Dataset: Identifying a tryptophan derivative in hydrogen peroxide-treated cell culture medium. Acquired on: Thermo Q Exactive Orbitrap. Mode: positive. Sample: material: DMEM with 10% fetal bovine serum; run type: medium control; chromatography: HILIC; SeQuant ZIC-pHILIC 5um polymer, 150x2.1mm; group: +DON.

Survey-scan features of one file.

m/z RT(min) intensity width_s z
282.8386 25.61 1.4e5 36 -
366.8208 25.61 2.5e4 13 -
202.8914 25.61 2.1e4 24 -
284.8368 25.64 2.6e4 38 -
338.8050 25.66 3.9e4 32 -
444.7952 25.66 3.0e4 32 -
145.0139 25.66 2.4e4 41 -
153.9575 25.69 5.8e4 38 -
80.9544 25.69 5.5e4 35 -
122.9456 25.69 3.3e4 36 -
382.7947 25.69 3.1e4 31 -
137.9802 25.71 5.1e4 35 -
344.8389 25.71 4.3e4 38 -
354.7788 25.71 3.3e4 24 -
606.7520 25.71 2.6e4 29 -
156.9452 25.71 2.3e4 45 -
298.8126 25.73 1.8e5 28 -
360.8127 25.73 7.5e4 26 -
124.0419 25.73 4.1e4 7 -
522.7695 25.73 2.5e4 25 -
94.9466 25.76 6.8e4 15 -
176.9171 25.76 4.1e4 15 -
398.7686 25.76 3.5e4 24 -
322.8570 25.76 3.3e4 29 -
340.8288 25.76 2.3e4 35 -
216.8672 25.78 2.3e5 29 -
232.8410 25.78 1.0e5 19 -
260.8568 25.78 9.3e4 29 -
94.9136 25.78 5.0e4 21 -
300.8106 25.78 5.0e4 28 -
460.7689 25.78 4.5e4 24 -
180.8711 25.78 3.8e4 21 -
218.8652 25.78 3.6e4 31 -
438.7870 25.78 3.1e4 21 -
254.8642 25.78 2.2e4 21 -
660.6816 25.78 2.2e4 19 -
252.0457 25.78 2.2e4 53 -
370.7528 25.78 2.2e4 21 -
414.7425 25.78 2.2e4 21 -
262.8548 25.78 2.1e4 29 -
194.8764 25.80 1.0e5 32 -
376.7868 25.80 7.4e4 21 -
112.9315 25.80 4.6e4 36 -
316.7845 25.80 3.6e4 22 -
243.9799 25.83 1.7e5 25 1
79.9903 25.83 4.9e4 31 -
152.9198 25.83 3.9e4 31 -
234.8651 25.83 3.8e4 29 -
476.7430 25.83 2.7e4 19 -
160.8638 25.83 2.5e4 21 -
638.6995 25.83 2.3e4 18 -
138.9193 25.85 1.8e5 24 -
276.8306 25.85 1.5e5 21 -
314.7863 25.85 1.1e5 21 -
338.8309 25.85 5.9e4 21 -
252.0486 25.85 5.8e4 50 -
288.0059 25.85 5.3e4 29 -
172.9190 25.85 4.4e4 24 -
278.8287 25.85 3.9e4 21 -
378.7848 25.85 2.8e4 21 -
234.8391 25.85 2.8e4 21 -
560.7256 25.85 2.4e4 21 -
198.9222 25.87 8.5e4 28 -
622.7260 25.87 3.6e4 24 -
212.8415 25.90 2.4e4 33 -
332.7879 25.92 2.5e4 26 -
94.9471 25.94 4.4e4 15 -
250.8425 25.96 5.4e4 31 -
144.9500 26.01 2.1e4 46 -
212.0392 26.03 4.7e4 57 -
316.8146 26.06 2.8e4 38 -
375.2133 26.06 2.4e4 23 -
234.8688 26.08 7.1e4 21 -
294.1537 26.08 4.0e4 172 -
196.8678 26.08 3.3e4 22 -
266.8648 26.10 6.4e4 17 -
218.8913 26.10 4.6e4 42 1
300.8406 26.15 3.1e4 18 -
178.9026 26.17 6.5e4 21 -
184.9196 26.17 5.9e4 21 -
209.0682 26.17 5.2e4 43 -
202.9175 26.17 4.8e4 19 1
250.8909 26.17 3.8e4 19 -
218.8949 26.22 7.4e4 22 -
284.8665 26.24 2.8e4 24 -
180.8940 26.26 2.8e4 24 -
124.0412 26.29 9.3e4 29 -
82.0144 26.38 2.2e4 11 -
234.9170 26.40 4.1e4 94 -
82.0144 26.40 2.5e4 33 -
124.0413 26.61 1.0e5 25 -
96.9578 26.70 8.8e4 33 -
212.1512 27.07 5.8e4 29 -
194.1534 27.30 2.3e4 51 -
124.0413 27.33 8.8e4 17 -
292.0740 27.37 5.6e4 48 -
448.2167 27.39 3.0e4 44 -
103.9556 27.51 2.3e4 98 -
212.1498 27.53 6.6e4 51 -
124.0412 27.77 9.4e4 33 -
212.0390 27.86 6.5e4 62 -
213.0946 28.04 2.5e4 19 -
124.0412 28.09 1.0e5 15 -
140.9970 28.18 2.3e4 196 -
124.0413 28.30 9.3e4 15 -
212.0378 28.46 6.4e4 44 -
213.0944 28.55 2.2e4 21 -
124.0412 28.60 9.5e4 18 -
124.0412 28.73 9.8e4 13 -
212.1498 28.78 6.2e4 10 -
213.0946 28.80 2.3e4 29 -
213.0947 29.27 2.5e4 14 -
124.0412 29.50 1.1e5 21 -
124.0412 29.64 1.2e5 17 -
213.0945 29.68 2.6e4 24 -
